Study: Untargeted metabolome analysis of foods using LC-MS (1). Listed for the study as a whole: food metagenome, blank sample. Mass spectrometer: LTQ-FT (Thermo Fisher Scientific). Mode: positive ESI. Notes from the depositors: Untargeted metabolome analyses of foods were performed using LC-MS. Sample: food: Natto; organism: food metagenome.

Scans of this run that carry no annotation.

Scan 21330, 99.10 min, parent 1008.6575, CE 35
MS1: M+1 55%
#MZ;I
342.0957;32
437.1625;40
441.2930;85
455.2057;52
536.2065;50
550.2705;56
554.3613;85
568.2839;136
649.3195;80
667.4539;147
685.4461;999
686.5038;132
764.4987;58
780.5023;77
781.5598;30
849.4275;111
877.4491;216
878.5413;45
895.5237;182
896.6686;38
990.5828;481
991.5872;131

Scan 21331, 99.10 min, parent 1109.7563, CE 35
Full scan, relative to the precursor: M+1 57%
#MZ;I
370.1927;258
441.3323;458
483.1776;690
484.2104;252
554.5992;393
596.3618;740
597.3416;376
627.5076;343
677.2665;258
678.6976;204
695.3342;618
696.3992;515
739.3803;307
740.5044;220
792.5533;623
905.6324;301
906.5846;237
923.5001;446
924.6050;621
1036.7285;485
1090.8402;999
1091.6960;940

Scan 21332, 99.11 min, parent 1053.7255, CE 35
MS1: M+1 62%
#MZ;I
333.2208;309
341.8600;86
510.3237;147
675.4543;660
730.4363;322
757.1489;132
771.6418;188
823.6990;154
826.1450;81
920.8695;73
938.9785;127
1006.8816;246
1008.9592;217
1017.7456;878
1035.8915;999

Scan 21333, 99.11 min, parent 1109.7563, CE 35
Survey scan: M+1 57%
#MZ;I
370.2694;155
441.4067;258
483.0809;140
484.1027;157
569.6716;132
596.3013;91
597.3489;422
598.3168;102
678.0433;171
695.4856;296
696.4054;390
697.4817;390
739.8540;140
741.6659;99
793.3682;133
906.3936;99
907.5846;169
924.6627;241
1037.6794;91
1038.7766;87
1091.7316;999
1092.9281;437

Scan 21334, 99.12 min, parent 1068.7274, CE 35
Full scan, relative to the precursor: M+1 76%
#MZ;I
535.5623;83
538.4330;113
726.7664;216
743.2438;124
745.5045;184
954.6503;72
1041.7390;263
1050.4774;999

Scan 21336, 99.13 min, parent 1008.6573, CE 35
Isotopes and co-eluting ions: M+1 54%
#MZ;I
441.2551;97
455.1800;61
536.2662;41
550.3660;46
554.3650;96
568.2905;148
649.3422;66
667.4055;206
685.4377;999
686.3955;79
764.3679;67
780.4933;94
849.3683;125
859.4397;33
877.4458;230
893.5894;35
894.7645;32
895.4995;170
972.4752;36
980.5847;44
990.5508;447
991.6677;83

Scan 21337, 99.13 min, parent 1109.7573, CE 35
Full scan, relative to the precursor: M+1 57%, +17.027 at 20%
#MZ;I
370.0631;125
371.1824;90
441.4023;174
483.2033;216
484.2407;154
526.2795;89
555.4227;131
596.2793;361
597.3207;479
677.3011;103
695.3430;302
696.4990;305
739.6443;443
758.8752;95
792.4570;227
906.0691;120
923.7539;118
924.5966;242
960.6521;136
1073.8292;113
1090.6917;460
1091.6052;999

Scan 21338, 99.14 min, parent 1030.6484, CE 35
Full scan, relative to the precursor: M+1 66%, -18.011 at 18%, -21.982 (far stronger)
#MZ;I
391.4442;63
463.3463;270
481.4388;49
594.4984;168
643.5621;40
671.4107;22
688.6370;43
689.6323;31
707.5311;715
714.6009;124
768.5482;21
786.5161;999
787.3423;27
804.5187;57
887.8243;42
917.6562;459
931.6273;29
932.6584;54
942.7219;24
958.7710;260
1002.7252;123
1012.7562;130

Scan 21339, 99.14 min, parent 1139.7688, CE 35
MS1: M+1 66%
#MZ;I
514.1553;249
547.6787;374
664.7128;390
809.1401;999

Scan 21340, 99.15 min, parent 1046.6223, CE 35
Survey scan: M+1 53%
#MZ;I
479.3524;130
610.3250;119
659.4777;25
704.5409;38
705.5021;37
714.6517;25
723.5157;661
730.5615;95
802.5085;999
820.5421;41
834.5317;25
903.7451;43
915.6027;21
933.6497;329
947.3453;29
948.7382;62
958.8442;30
974.6575;192
1002.6184;21
1018.6666;170
1028.6216;148

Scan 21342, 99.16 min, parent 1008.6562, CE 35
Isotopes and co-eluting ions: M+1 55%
#MZ;I
342.1960;44
441.3030;84
455.1520;71
536.2531;40
550.2288;59
554.2999;82
568.2972;166
649.3210;63
667.3721;209
668.4604;43
685.4316;999
686.5364;168
764.3616;77
780.4885;74
781.5059;45
849.4062;122
877.4000;239
878.5220;75
895.5005;155
896.6704;57
990.5542;413
991.5709;161

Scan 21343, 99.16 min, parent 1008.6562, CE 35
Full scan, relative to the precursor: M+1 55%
#MZ;I
441.3184;119
455.2763;116
456.3438;85
555.4218;91
568.3822;152
569.3462;201
650.4003;129
667.4020;125
668.4301;223
685.4451;541
686.4272;999
687.4547;402
781.3986;131
850.3921;143
851.3540;97
877.8828;131
878.5587;202
879.4325;204
896.6567;253
897.4885;134
991.5996;511
992.6011;516

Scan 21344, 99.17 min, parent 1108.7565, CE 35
#MZ;I
370.0872;178
441.3022;401
483.2549;411
484.0652;189
536.4429;147
578.4736;150
579.2257;185
596.2946;664
597.5143;175
666.7900;181
667.6616;174
677.5238;173
685.4803;184
695.3781;999
696.5181;451
739.4642;366
764.5455;181
792.4435;271
923.5676;330
924.5402;258
1090.7227;978
1091.7909;927

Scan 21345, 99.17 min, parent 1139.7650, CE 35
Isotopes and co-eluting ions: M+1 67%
#MZ;I
410.5053;539
547.8947;219
783.0519;710
832.4768;590
839.5742;225
846.0216;999
848.7441;227
876.9785;156
1068.5239;364
1111.6622;364

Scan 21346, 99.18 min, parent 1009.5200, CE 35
#MZ;I
441.2618;70
455.2967;51
536.3427;35
550.2308;35
554.3379;69
568.3490;96
572.4421;22
649.3287;67
667.3987;192
685.4465;999
686.5989;21
764.3611;74
780.4801;76
849.4492;108
859.4778;27
877.4653;173
895.4438;161
972.5851;25
980.5549;38
990.5205;491
991.5249;29

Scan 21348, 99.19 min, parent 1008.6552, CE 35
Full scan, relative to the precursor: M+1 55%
#MZ;I
441.4604;129
442.3912;108
555.4326;122
569.3239;149
570.2714;113
650.3745;105
667.3094;111
668.4545;254
669.5323;106
685.4153;502
686.4445;999
687.5386;691
781.4421;129
782.4670;122
850.4568;105
851.5319;104
878.4039;278
879.5330;273
896.5383;193
897.5302;174
991.5398;410
992.6388;698

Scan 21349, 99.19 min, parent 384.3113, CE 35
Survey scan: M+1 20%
#MZ;I
119.9971;257
247.2833;36
265.2196;109
338.2369;111
366.4129;999

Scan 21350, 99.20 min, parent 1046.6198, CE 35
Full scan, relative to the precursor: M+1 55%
#MZ;I
479.2896;125
610.4871;76
704.5847;24
705.6108;23
723.4896;577
730.5569;122
802.4878;999
803.4827;33
820.7477;24
903.6935;40
915.3054;22
931.6624;20
933.0505;35
933.7367;330
948.6821;44
958.7751;25
974.6573;155
1002.0365;27
1002.8363;29
1018.6543;129
1019.3513;20
1028.6514;124

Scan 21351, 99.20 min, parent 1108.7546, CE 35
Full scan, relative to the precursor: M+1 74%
#MZ;I
370.2285;135
441.3667;197
465.3190;125
483.2617;374
536.2114;87
554.3046;93
568.2745;55
572.5098;95
578.3358;138
596.2852;588
667.4625;134
677.4139;113
685.4291;105
695.3175;603
739.4453;241
764.3938;115
792.3313;128
905.5630;120
923.6812;320
1036.7014;105
1090.2188;106
1090.8201;999

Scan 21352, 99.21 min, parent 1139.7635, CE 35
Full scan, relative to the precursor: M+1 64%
#MZ;I
540.2594;771
599.7748;667
854.3094;634
856.7762;544
1121.9819;999

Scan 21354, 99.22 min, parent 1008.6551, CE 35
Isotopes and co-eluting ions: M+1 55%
#MZ;I
441.2388;78
456.2216;113
555.3314;103
568.3080;112
569.3146;205
570.3657;108
650.3978;112
667.3820;115
668.4382;213
669.4135;103
685.4204;404
686.4226;999
687.5252;517
781.5204;103
850.3112;149
851.4196;98
878.3785;277
879.4696;246
896.5737;173
897.6422;157
991.5397;453
992.5408;631

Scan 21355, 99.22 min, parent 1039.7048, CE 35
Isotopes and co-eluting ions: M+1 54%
#MZ;I
443.3428;52
538.2243;70
596.4508;57
652.5870;67
662.5359;39
669.5607;82
670.5672;49
679.4659;58
687.3621;647
688.5730;450
792.4769;65
810.4860;44
826.3540;53
889.3918;97
890.3990;72
908.3888;82
925.4910;59
926.7853;76
1002.6196;44
1003.7120;92
1020.6047;702
1021.7142;999

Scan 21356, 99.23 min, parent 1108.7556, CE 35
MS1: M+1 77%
#MZ;I
370.2877;171
414.4357;65
441.3802;216
465.0517;68
483.1203;380
554.3607;89
568.2870;62
572.4976;55
578.4122;137
596.3605;621
667.5127;192
677.3218;117
685.4613;86
695.4603;599
721.5934;63
739.5638;296
764.4291;84
792.3829;178
905.5070;101
923.5365;266
1036.7197;75
1090.7368;999

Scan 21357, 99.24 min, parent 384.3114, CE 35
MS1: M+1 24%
#MZ;I
119.9072;310
247.2464;29
265.2533;55
338.4146;151
348.3451;43
366.3221;999

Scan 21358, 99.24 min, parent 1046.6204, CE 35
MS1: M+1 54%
#MZ;I
479.2343;90
610.5648;87
704.5469;30
705.4973;30
707.6400;29
714.5994;29
723.5426;547
730.6718;109
802.5016;999
803.6451;24
820.7250;21
903.6628;30
915.6243;23
933.5391;286
934.2897;23
948.6796;59
974.7397;193
1002.7708;38
1018.5748;189
1028.7905;136

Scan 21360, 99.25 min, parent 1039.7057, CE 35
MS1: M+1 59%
#MZ;I
425.2094;67
443.2795;82
444.2419;47
538.2974;41
539.1936;40
556.3701;53
596.9552;49
669.4926;178
687.4028;596
688.4542;499
793.5894;78
795.3737;61
880.4468;40
889.8682;43
890.5436;57
907.5375;71
908.6333;139
926.6653;73
1002.4622;45
1003.6327;52
1020.7725;545
1021.6848;999

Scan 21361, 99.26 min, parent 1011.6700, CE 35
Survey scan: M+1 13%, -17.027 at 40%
#MZ;I
442.3054;137
556.1868;145
569.5194;149
668.8511;181
669.5248;224
683.5116;136
685.6414;391
686.5742;859
687.4619;999
688.5283;824
783.4897;330
850.5740;133
851.4791;152
852.4094;199
879.5548;279
880.5610;349
896.9071;270
897.5768;257
898.6139;365
983.6992;139
992.9572;897
993.7036;858

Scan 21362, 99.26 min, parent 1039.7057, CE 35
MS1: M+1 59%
#MZ;I
356.2685;34
459.2128;86
469.2089;50
554.1882;71
572.3851;94
582.1953;93
600.1489;101
681.4546;42
685.4136;103
699.2434;89
703.3671;999
796.4982;34
812.5741;59
814.2362;33
881.4584;96
891.3837;42
909.4177;187
927.6583;161
1004.6628;41
1012.5845;32
1022.0579;124
1022.7498;409

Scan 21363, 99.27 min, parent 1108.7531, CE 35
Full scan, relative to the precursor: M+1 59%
#MZ;I
370.1801;130
441.2440;186
465.2233;70
483.2003;301
536.2492;48
554.3726;69
572.4109;72
578.2865;137
595.7897;53
596.4151;557
667.3796;141
677.4198;124
685.4443;81
695.4164;613
739.5091;246
764.3348;58
792.3558;168
905.4832;90
923.6035;277
1036.5345;110
1072.8226;69
1090.7345;999

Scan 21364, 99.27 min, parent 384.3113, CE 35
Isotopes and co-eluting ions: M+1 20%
#MZ;I
119.8949;284
247.2816;33
265.2765;55
338.2839;136
348.3238;28
366.3179;999

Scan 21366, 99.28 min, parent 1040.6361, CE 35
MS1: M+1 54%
#MZ;I
459.3300;112
469.2297;74
487.1783;103
554.3175;96
572.3237;84
582.1863;149
600.3330;97
681.2657;96
685.3132;179
699.4073;123
703.4623;999
778.2041;51
794.2667;72
796.3346;77
812.3888;119
881.3992;135
891.4259;80
909.6110;242
927.4403;224
1004.7688;87
1021.9014;120
1022.6042;567

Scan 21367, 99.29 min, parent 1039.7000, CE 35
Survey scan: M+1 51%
#MZ;I
328.3408;81
329.8671;123
338.2274;226
556.4023;140
573.2601;91
581.3311;271
597.3741;138
648.5192;75
652.4558;224
687.4725;240
688.3267;447
711.6025;124
714.6650;82
765.7866;174
777.4156;84
793.3499;176
811.3236;152
845.4636;80
908.7085;126
925.8669;165
1003.4832;100
1021.4783;999

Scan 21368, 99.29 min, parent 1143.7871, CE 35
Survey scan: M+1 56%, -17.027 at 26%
#MZ;I
438.2453;123
641.4951;432
696.5589;936
742.9506;224
771.7915;409
815.5299;479
972.4072;276
1096.9918;999
1125.8872;998

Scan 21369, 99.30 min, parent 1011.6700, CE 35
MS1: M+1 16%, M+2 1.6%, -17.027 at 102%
#MZ;I
442.3123;178
569.2799;139
570.3719;244
650.3322;102
668.4382;184
669.3915;230
685.4664;287
686.4833;641
687.4648;999
688.5260;609
782.4471;141
783.4312;110
851.5168;150
852.5236;165
878.6332;107
879.5563;249
880.5127;373
896.7037;111
897.5076;138
898.6279;328
992.7415;435
993.7085;985

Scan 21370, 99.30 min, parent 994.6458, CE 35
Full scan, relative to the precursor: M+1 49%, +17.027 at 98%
#MZ;I
441.2460;168
455.2311;122
508.2026;73
536.3052;127
554.3672;208
568.2574;103
635.3768;90
653.3257;219
657.4875;341
667.4331;207
671.4203;999
685.3911;284
764.4487;71
766.5592;133
835.4087;210
845.2955;78
863.5197;320
881.5142;183
895.6584;158
958.4816;74
966.6086;88
976.5724;892

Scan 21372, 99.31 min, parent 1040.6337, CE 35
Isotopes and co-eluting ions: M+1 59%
#MZ;I
441.1963;40
459.2641;102
469.2103;61
487.1693;49
572.4579;80
582.2356;62
588.4204;39
600.1003;57
681.2565;60
685.4683;136
699.4011;125
703.4111;999
796.3649;77
812.4585;100
881.3439;104
891.3137;52
909.4238;270
926.8143;50
927.5919;158
1012.6642;52
1022.0010;234
1022.6108;356

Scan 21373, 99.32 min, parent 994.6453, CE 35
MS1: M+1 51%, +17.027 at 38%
#MZ;I
441.2985;113
455.0860;57
536.1276;77
554.3745;132
568.3767;107
635.4256;61
649.3640;75
653.4406;121
657.4229;294
667.4419;179
671.3996;999
685.4022;255
764.4650;111
766.5007;98
835.4176;157
863.4252;237
877.5734;58
881.5698;135
895.4685;164
958.5642;57
966.6366;52
976.5510;758

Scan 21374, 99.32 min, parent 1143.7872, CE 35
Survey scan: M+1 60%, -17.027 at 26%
#MZ;I
342.0728;999
420.6585;255
441.3997;338
624.8092;259
835.4932;532
1083.8353;794
1093.0449;412

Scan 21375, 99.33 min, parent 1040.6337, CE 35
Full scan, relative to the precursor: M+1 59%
#MZ;I
459.3095;89
554.2486;72
572.3824;171
573.4121;64
582.3756;81
583.3302;61
600.3394;115
685.5127;107
686.3699;72
700.3781;90
703.3906;999
704.4428;885
813.4950;103
881.4503;105
882.4540;139
909.3805;127
910.5881;297
927.4707;106
928.5403;234
1013.6343;82
1022.6202;228
1023.5454;692

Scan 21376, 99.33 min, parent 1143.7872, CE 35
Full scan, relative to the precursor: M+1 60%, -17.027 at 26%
#MZ;I
411.4293;762
900.3997;998
934.7559;867
977.6877;927
1127.1348;999

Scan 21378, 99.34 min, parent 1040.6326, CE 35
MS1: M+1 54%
#MZ;I
440.9951;46
459.3325;73
469.1128;35
554.4083;47
572.4089;84
582.3750;73
600.3676;70
663.2438;35
681.3930;54
685.4549;97
699.3433;89
703.4711;999
796.3877;66
812.5155;108
881.4490;110
891.5132;53
909.4233;265
925.8076;39
927.5312;207
1012.4005;41
1021.9946;112
1022.6036;360

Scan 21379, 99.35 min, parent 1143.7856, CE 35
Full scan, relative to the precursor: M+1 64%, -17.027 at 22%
#MZ;I
485.6637;565
597.8627;714
882.4852;969
928.4321;567
930.5402;999
1107.0039;848

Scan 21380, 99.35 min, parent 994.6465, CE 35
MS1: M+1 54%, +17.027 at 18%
#MZ;I
437.1916;41
441.3683;103
455.2360;67
536.2816;68
554.2842;118
568.3279;78
649.3845;84
653.5671;131
657.4562;207
667.3763;175
671.4113;999
685.4661;220
764.2561;61
766.5557;117
835.3871;161
845.3851;40
863.4146;190
877.5419;52
881.5791;110
895.5222;175
958.5122;41
976.5109;718

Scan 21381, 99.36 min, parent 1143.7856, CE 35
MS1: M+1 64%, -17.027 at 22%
#MZ;I
913.8860;323
920.8447;587
1056.5522;421
1126.9615;999

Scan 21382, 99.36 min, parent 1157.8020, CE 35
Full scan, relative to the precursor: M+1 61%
#MZ;I
673.2281;519
692.4644;225
983.7894;601
984.8337;999
1120.9163;657

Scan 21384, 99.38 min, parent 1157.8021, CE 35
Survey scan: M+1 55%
#MZ;I
327.9111;295
349.2420;301
899.8469;668
1026.1443;999
1053.5559;426
1068.8169;909

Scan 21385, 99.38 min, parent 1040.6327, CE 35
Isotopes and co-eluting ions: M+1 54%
#MZ;I
459.2606;108
469.1006;42
526.2977;47
554.3216;62
572.2458;86
582.2970;115
600.1865;103
685.4102;100
699.2256;96
703.3597;999
704.4504;241
796.2814;83
812.6024;59
881.3661;135
882.4758;62
891.3213;61
909.4065;168
910.5612;63
927.3888;141
928.4305;101
1022.5363;414
1023.6354;206

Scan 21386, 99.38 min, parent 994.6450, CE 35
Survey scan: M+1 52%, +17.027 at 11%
#MZ;I
441.2849;107
455.2300;71
536.2158;49
540.4237;42
554.2925;104
568.2979;94
635.3159;44
649.3264;57
653.3975;126
657.4719;138
667.3414;163
671.4510;999
672.4866;168
685.3901;139
764.4130;79
766.5214;74
835.4000;129
863.5312;133
881.4819;74
895.5216;184
976.5671;592
977.6594;138

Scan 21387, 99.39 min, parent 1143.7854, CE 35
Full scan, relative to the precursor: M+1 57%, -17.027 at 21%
#MZ;I
722.4486;351
729.7616;801
996.7526;999
1118.6558;485

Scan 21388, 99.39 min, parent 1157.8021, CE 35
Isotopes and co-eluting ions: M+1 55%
#MZ;I
605.5101;326
866.9323;999
996.8105;164

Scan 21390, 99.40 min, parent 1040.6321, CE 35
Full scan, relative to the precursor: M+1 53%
#MZ;I
459.2104;132
554.2638;64
572.2540;94
582.3257;128
600.2139;93
601.2684;58
685.3882;94
686.4352;63
699.2960;78
703.4056;999
704.4124;452
812.5295;73
813.4784;56
881.4067;79
882.4688;63
891.3781;58
909.4714;151
910.5101;131
927.5220;136
928.5643;84
1022.5403;339
1023.5260;306

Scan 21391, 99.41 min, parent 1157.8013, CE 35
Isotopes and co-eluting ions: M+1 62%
#MZ;I
391.7026;999
411.6688;164
787.7429;661
1139.7604;464

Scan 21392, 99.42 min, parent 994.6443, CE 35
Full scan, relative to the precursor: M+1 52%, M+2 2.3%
#MZ;I
441.3204;110
455.2432;45
536.2554;67
554.3784;81
568.2877;96
635.3243;42
649.4174;55
653.4128;137
657.4738;98
667.3475;147
671.4146;999
672.5609;119
685.3980;131
764.5170;55
766.4955;68
835.3651;131
863.4423;138
881.5774;62
895.4865;193
958.4541;45
976.5604;601
977.6030;93

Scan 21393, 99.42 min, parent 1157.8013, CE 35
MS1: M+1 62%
#MZ;I
867.0854;88
880.4258;334
944.9714;228
982.7383;381
1021.7412;617
1055.5453;999
1122.9233;554

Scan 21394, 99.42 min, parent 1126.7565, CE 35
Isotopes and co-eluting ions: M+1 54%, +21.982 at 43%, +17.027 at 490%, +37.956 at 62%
#MZ;I
346.7921;285
711.3196;169
731.8824;423
757.5449;345
829.9568;169
850.9628;303
906.8090;999
944.9103;180
977.4178;349
995.7446;169
1062.8333;137

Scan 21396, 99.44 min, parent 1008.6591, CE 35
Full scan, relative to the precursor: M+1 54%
#MZ;I
437.2243;36
441.3762;77
455.2269;60
536.3383;72
550.3536;53
554.4005;71
568.2589;134
572.2747;31
631.3156;32
649.3101;98
667.4725;220
685.5195;999
746.4067;30
764.4564;55
780.5642;93
849.5222;112
859.5116;31
877.4838;206
895.3951;191
972.6128;35
980.6089;39
990.5638;579

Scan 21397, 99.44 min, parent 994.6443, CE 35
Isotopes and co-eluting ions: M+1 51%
#MZ;I
441.2961;98
455.1282;53
554.4174;78
568.3250;91
649.3303;53
653.3730;110
657.4314;79
667.3606;100
668.4377;53
671.4044;999
672.5327;211
685.3429;124
764.4209;68
766.5475;51
835.3301;113
836.3716;72
863.4020;126
864.5522;73
895.4542;163
896.4290;74
976.6155;497
977.5618;206

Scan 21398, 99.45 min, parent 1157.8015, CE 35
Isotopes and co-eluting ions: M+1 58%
#MZ;I
496.6204;999
635.2300;543
887.3374;470
1108.9187;686

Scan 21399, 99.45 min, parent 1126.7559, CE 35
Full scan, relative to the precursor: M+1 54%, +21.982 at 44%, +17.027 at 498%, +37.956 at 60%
#MZ;I
343.3094;297
370.1046;643
381.8751;539
616.4004;572
668.6651;597
723.6812;511
756.7163;859
906.1421;569
1056.5922;999
1110.9980;324

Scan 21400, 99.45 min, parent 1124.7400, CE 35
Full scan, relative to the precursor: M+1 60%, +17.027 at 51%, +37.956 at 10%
#MZ;I
669.4776;297
719.8662;323
877.3762;354
963.0400;699
1042.7417;515
1060.8220;999

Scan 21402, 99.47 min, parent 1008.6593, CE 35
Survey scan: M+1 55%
#MZ;I
342.1340;31
441.2513;101
455.2666;59
508.0283;39
536.2303;48
550.2870;50
554.3285;88
568.3281;123
570.4855;31
649.2851;72
667.5603;173
685.4382;999
746.2607;28
764.4798;57
780.5096;106
849.4508;133
859.4408;32
877.5583;217
895.5703;168
972.6138;49
980.6337;47
990.5742;451

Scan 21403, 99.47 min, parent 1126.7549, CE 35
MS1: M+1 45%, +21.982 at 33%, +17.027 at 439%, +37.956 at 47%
#MZ;I
511.4640;427
602.6550;881
617.0277;757
847.6670;521
881.2784;381
1038.8483;787
1095.1171;999
1107.8997;814

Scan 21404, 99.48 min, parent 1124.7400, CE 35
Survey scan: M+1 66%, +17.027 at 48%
#MZ;I
938.9093;999
1061.9594;427
1107.5332;296
